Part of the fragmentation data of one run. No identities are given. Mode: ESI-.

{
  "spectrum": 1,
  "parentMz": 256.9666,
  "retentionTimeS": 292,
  "Mz": [59.0136, 61.0187],
  "abundance": [100, 2]
}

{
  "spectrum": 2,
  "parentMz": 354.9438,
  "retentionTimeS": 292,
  "Mz": [59.0147, 61.0198, 156.9910, 158.9902],
  "abundance": [100, 2, 8, 5]
}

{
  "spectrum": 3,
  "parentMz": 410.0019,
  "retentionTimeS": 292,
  "Mz": [59.0136, 116.0706, 156.9892, 214.0471],
  "abundance": [8, 100, 3, 5]
}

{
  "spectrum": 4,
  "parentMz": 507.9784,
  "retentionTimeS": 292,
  "Mz": [59.0136, 116.0706, 156.9910, 214.0471],
  "abundance": [8, 100, 20, 58]
}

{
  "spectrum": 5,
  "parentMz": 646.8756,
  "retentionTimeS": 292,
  "Mz": [59.0136, 156.9910, 214.0450, 254.9669, 352.9466],
  "abundance": [3, 100, 3, 14, 9]
}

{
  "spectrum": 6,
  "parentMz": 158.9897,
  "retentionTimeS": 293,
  "Mz": [59.0168, 61.0197],
  "abundance": [100, 6]
}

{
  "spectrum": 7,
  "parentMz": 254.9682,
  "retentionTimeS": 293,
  "Mz": [59.0146],
  "abundance": [100]
}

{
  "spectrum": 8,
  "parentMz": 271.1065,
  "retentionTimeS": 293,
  "Mz": [59.0146, 116.0720],
  "abundance": [31, 100]
}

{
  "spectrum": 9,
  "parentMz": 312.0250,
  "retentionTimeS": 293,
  "Mz": [59.0157, 116.0720],
  "abundance": [4, 100]
}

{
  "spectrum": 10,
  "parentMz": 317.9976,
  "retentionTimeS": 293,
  "Mz": [72.0094, 106.0423, 107.0518, 116.0735, 218.0246, 220.0230],
  "abundance": [5, 10, 8, 100, 30, 27]
}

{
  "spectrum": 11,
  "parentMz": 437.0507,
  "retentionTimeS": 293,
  "Mz": [59.0136, 72.0082, 106.0437, 107.0489, 141.0160, 142.9750, 156.9890, 218.0225, 219.0258, 220.0271],
  "abundance": [9, 2, 3, 3, 10, 2, 4, 100, 2, 2]
}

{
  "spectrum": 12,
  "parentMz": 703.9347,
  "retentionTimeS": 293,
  "Mz": [59.0136, 116.0705, 156.9908, 214.0469, 218.0204, 254.9644, 312.0227, 352.9410, 410.0068],
  "abundance": [2, 13, 45, 100, 3, 8, 20, 6, 19]
}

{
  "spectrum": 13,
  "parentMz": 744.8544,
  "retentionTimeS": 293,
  "Mz": [59.0136, 156.9890, 214.0489, 254.9689, 352.9436, 353.9448, 450.9204],
  "abundance": [4, 100, 7, 31, 95, 2, 19]
}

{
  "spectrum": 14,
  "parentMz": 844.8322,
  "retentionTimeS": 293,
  "Mz": [156.9926, 254.9667, 352.9436, 353.9501, 354.9395, 450.9145, 452.9188, 490.8520, 550.9018, 588.8407],
  "abundance": [68, 28, 100, 8, 46, 41, 35, 8, 10, 7]
}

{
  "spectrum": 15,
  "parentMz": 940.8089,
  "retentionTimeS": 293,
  "Mz": [156.9908, 254.9712, 352.9436, 354.9501, 450.9204, 451.9206, 452.9278, 548.9017, 646.8662, 744.8376],
  "abundance": [31, 11, 73, 5, 100, 3, 4, 43, 19, 2]
}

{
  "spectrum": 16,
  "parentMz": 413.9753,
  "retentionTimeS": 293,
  "Mz": [107.0489, 116.0705, 218.0204],
  "abundance": [3, 11, 100]
}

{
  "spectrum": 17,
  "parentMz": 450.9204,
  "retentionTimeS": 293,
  "Mz": [59.0136, 156.9908],
  "abundance": [67, 100]
}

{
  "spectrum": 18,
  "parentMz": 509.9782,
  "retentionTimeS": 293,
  "Mz": [59.0157, 116.0720, 156.9926, 158.9901, 214.0469, 216.0497],
  "abundance": [25, 66, 100, 5, 42, 8]
}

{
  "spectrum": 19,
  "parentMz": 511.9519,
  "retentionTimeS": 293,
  "Mz": [116.0690, 156.9908, 214.0510, 216.0477, 218.0204, 219.0216, 315.9991],
  "abundance": [10, 3, 6, 2, 100, 2, 10]
}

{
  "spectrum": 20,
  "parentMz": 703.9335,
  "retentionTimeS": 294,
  "Mz": [116.0720, 156.9926, 214.0469, 218.0246, 254.9689, 312.0251, 315.9991, 352.9489, 409.9954],
  "abundance": [11, 31, 100, 20, 5, 19, 3, 7, 13]
}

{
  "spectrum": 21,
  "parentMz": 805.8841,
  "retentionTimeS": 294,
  "Mz": [116.0735, 156.9908, 214.0469, 218.0225, 312.0251, 315.9916, 409.9954, 411.9951, 413.9712, 511.9599],
  "abundance": [10, 35, 100, 10, 23, 42, 20, 20, 85, 51]
}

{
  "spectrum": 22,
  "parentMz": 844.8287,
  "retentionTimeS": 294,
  "Mz": [156.9890, 158.9883, 254.9644, 256.9607, 352.9410, 354.9448, 450.9204, 452.9188, 550.8853, 588.8270],
  "abundance": [78, 13, 41, 16, 100, 59, 45, 52, 15, 13]
}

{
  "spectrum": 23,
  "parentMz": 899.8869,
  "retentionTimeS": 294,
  "Mz": [156.9908, 214.0469, 254.9667, 312.0202, 352.9410, 354.9395, 410.0011, 450.9145, 507.9808, 605.9469],
  "abundance": [65, 47, 15, 19, 78, 20, 100, 56, 85, 22]
}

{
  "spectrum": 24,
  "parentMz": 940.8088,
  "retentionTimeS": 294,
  "Mz": [156.9908, 254.9667, 312.0276, 352.9436, 409.9954, 450.9145, 507.9776, 548.8984, 646.8662, 744.8683],
  "abundance": [24, 14, 2, 77, 8, 100, 3, 50, 19, 3]
}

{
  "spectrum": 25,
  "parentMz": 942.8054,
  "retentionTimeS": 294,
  "Mz": [156.9890, 254.9667, 352.9410, 354.9395, 450.9145, 452.9098, 548.8918, 550.8985, 588.8168, 648.8691],
  "abundance": [39, 29, 98, 43, 100, 57, 44, 50, 21, 22]
}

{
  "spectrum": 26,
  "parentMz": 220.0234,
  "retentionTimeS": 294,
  "Mz": [72.0070, 106.0423, 107.0532],
  "abundance": [50, 100, 100]
}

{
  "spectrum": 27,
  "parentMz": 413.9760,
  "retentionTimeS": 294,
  "Mz": [107.0518, 116.0720, 218.0225],
  "abundance": [2, 3, 100]
}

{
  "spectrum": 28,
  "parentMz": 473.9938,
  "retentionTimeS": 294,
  "Mz": [180.0651, 218.0225, 219.0278, 278.0399, 315.9966],
  "abundance": [26, 100, 3, 3, 5]
}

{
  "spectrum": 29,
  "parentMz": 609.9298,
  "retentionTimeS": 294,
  "Mz": [59.0136, 116.0735, 156.9890, 214.0489, 216.0497, 218.0204, 254.9644, 315.9966, 413.9740],
  "abundance": [2, 5, 100, 11, 8, 63, 4, 76, 7]
}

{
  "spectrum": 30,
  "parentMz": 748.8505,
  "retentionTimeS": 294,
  "Mz": [156.9908, 158.9919, 218.0266, 254.9622, 256.9630, 315.9991, 352.9436, 354.9395, 356.9330, 394.8704],
  "abundance": [100, 20, 22, 15, 18, 33, 29, 42, 14, 12]
}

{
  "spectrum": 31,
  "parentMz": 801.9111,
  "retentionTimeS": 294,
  "Mz": [116.0720, 156.9873, 214.0469, 254.9622, 312.0251, 315.9916, 352.9463, 409.9926, 450.9115, 507.9776],
  "abundance": [14, 50, 82, 17, 33, 5, 54, 100, 14, 33]
}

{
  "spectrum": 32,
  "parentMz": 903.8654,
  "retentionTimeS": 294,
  "Mz": [156.9926, 214.0530, 312.0177, 315.9966, 352.9515, 410.0011, 413.9711, 507.9713, 511.9503, 609.9241],
  "abundance": [43, 34, 21, 36, 11, 50, 65, 14, 100, 51]
}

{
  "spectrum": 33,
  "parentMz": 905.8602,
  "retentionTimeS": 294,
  "Mz": [413.9740, 415.9777, 453.9151, 511.9503, 513.9521, 551.8817, 609.9450, 611.9211, 649.8573, 747.8203],
  "abundance": [85, 25, 18, 100, 86, 24, 34, 51, 44, 18]
}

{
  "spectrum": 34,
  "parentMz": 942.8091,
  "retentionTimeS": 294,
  "Mz": [156.9873, 254.9667, 352.9436, 354.9421, 450.9174, 452.9158, 548.8984, 550.8885, 646.8805, 648.8691],
  "abundance": [38, 29, 82, 67, 100, 90, 47, 65, 15, 28]
}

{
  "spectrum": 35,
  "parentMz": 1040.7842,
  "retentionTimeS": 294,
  "Mz": [156.9926, 352.9463, 450.9204, 452.9188, 548.9017, 550.8984, 646.8734, 648.8762, 686.8042, 746.8330],
  "abundance": [32, 67, 100, 76, 68, 78, 77, 87, 25, 36]
}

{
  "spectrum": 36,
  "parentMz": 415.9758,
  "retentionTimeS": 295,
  "Mz": [72.0070, 93.0368, 106.0423, 107.0518, 119.0489, 163.0374, 180.0670, 218.0246, 219.0278, 220.0209],
  "abundance": [4, 4, 8, 8, 9, 34, 56, 100, 4, 64]
}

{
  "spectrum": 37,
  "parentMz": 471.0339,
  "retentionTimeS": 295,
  "Mz": [72.0058, 107.0503, 218.0225, 219.0237, 220.0167],
  "abundance": [2, 3, 100, 6, 8]
}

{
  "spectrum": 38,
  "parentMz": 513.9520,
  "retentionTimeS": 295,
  "Mz": [216.0477, 218.0225, 219.0299, 220.0188, 315.9991, 317.9980],
  "abundance": [2, 100, 4, 50, 12, 13]
}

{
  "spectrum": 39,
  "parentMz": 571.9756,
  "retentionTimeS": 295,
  "Mz": [180.0708, 218.0225, 219.0257, 278.0446, 315.9966, 317.0065, 413.9769, 475.0117],
  "abundance": [14, 99, 2, 15, 100, 3, 2, 2]
}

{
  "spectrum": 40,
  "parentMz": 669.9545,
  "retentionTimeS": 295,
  "Mz": [156.9943, 180.0651, 218.0225, 278.0446, 315.9966, 317.0065, 413.9711, 511.9535],
  "abundance": [2, 3, 30, 6, 100, 5, 36, 5]
}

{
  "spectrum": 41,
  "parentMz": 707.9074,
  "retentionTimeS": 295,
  "Mz": [116.0750, 156.9926, 158.9901, 214.0510, 216.0456, 218.0225, 254.9689, 316.0016, 413.9740, 511.9567],
  "abundance": [2, 18, 4, 13, 6, 23, 3, 100, 78, 5]
}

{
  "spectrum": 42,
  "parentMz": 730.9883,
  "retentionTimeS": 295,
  "Mz": [141.0160, 156.9890, 214.0510, 218.0287, 238.9943, 315.9966, 338.9646, 413.9769, 437.0644, 474.9963],
  "abundance": [44, 16, 13, 16, 13, 100, 20, 69, 27, 79]
}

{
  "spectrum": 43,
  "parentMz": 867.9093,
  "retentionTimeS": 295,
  "Mz": [316.0066, 413.9740, 415.9748, 474.9994, 511.9503, 513.9457, 551.8916, 609.9346, 611.9246, 649.8609],
  "abundance": [20, 86, 59, 14, 89, 100, 17, 19, 69, 22]
}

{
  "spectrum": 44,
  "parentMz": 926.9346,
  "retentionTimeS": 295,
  "Mz": [336.9704, 392.8570, 434.9519, 436.9469, 450.9115, 490.8613, 572.9779, 588.8373, 670.9482, 768.9436],
  "abundance": [42, 42, 56, 42, 42, 70, 79, 100, 84, 56]
}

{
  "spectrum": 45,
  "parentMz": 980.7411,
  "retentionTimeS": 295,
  "Mz": [392.8737, 490.8519, 588.8270, 589.8265, 670.9810, 684.6517, 686.8116, 687.8099, 784.7854, 785.7894],
  "abundance": [9, 19, 66, 7, 3, 3, 100, 5, 38, 5]
}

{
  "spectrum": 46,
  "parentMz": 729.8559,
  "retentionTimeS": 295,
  "Mz": [141.0175, 156.9906, 163.0390, 180.0650, 218.0181, 238.9962, 336.9598, 337.9639, 337.9742, 475.0051],
  "abundance": [16, 12, 11, 100, 73, 14, 12, 14, 7, 9]
}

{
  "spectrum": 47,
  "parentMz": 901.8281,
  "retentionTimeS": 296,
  "Mz": [156.9924, 214.0467, 352.9460, 354.9365, 409.9979, 412.0033, 507.9835, 509.9711, 607.9507, 645.8761],
  "abundance": [30, 95, 45, 29, 100, 70, 52, 63, 30, 30]
}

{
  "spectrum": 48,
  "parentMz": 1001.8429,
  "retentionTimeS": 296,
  "Mz": [214.0467, 409.9951, 411.9976, 413.9708, 509.9838, 511.9372, 607.9368, 609.9236, 707.9089, 805.8777],
  "abundance": [13, 23, 29, 68, 18, 85, 25, 100, 61, 39]
}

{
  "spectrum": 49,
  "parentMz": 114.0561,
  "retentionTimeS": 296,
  "Mz": [114.0582],
  "abundance": [100]
}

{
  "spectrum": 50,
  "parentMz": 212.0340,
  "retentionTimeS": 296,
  "Mz": [59.0146, 68.0529, 114.0567],
  "abundance": [3, 4, 100]
}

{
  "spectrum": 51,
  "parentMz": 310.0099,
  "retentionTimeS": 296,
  "Mz": [59.0146, 114.0567, 212.0102],
  "abundance": [15, 100, 2]
}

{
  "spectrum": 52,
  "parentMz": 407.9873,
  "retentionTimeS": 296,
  "Mz": [59.0157, 114.0552, 156.9889, 212.0327],
  "abundance": [10, 100, 2, 10]
}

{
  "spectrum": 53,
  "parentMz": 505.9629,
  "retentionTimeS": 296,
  "Mz": [59.0157, 114.0552, 156.9889, 212.0306],
  "abundance": [9, 100, 27, 55]
}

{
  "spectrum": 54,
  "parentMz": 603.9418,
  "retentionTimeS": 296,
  "Mz": [59.0124, 114.0537, 156.9906, 210.9966, 212.0368, 213.0426, 310.0053],
  "abundance": [3, 37, 45, 3, 100, 3, 6]
}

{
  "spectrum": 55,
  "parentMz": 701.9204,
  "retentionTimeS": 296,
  "Mz": [59.0146, 114.0597, 156.9871, 210.9966, 212.0327, 254.9687, 310.0028, 352.9380, 407.9860, 505.9366],
  "abundance": [3, 12, 62, 3, 100, 6, 22, 7, 42, 3]
}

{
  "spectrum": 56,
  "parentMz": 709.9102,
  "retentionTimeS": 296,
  "Mz": [156.9942, 212.0266, 218.0181, 220.0228, 310.0176, 315.9988, 317.9952, 413.9794, 415.9745, 513.9421],
  "abundance": [15, 20, 19, 12, 12, 100, 64, 57, 74, 15]
}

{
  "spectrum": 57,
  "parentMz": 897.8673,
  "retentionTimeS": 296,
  "Mz": [156.9924, 212.0347, 218.0161, 254.9620, 315.9988, 352.9380, 407.9746, 450.9171, 505.9618, 603.9280],
  "abundance": [31, 25, 12, 12, 20, 39, 73, 30, 100, 36]
}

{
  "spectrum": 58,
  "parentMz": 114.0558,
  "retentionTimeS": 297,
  "Mz": [86.0248, 114.0538],
  "abundance": [33, 100]
}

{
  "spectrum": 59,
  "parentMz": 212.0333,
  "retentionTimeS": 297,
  "Mz": [59.0125, 68.0529, 114.0568],
  "abundance": [4, 3, 100]
}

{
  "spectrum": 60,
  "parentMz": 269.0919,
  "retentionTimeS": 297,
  "Mz": [68.0506, 114.0583, 116.0705, 171.1393],
  "abundance": [2, 100, 62, 2]
}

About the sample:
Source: Homo sapiens
MS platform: ABI Sciex 6600 TripleTOF
Sample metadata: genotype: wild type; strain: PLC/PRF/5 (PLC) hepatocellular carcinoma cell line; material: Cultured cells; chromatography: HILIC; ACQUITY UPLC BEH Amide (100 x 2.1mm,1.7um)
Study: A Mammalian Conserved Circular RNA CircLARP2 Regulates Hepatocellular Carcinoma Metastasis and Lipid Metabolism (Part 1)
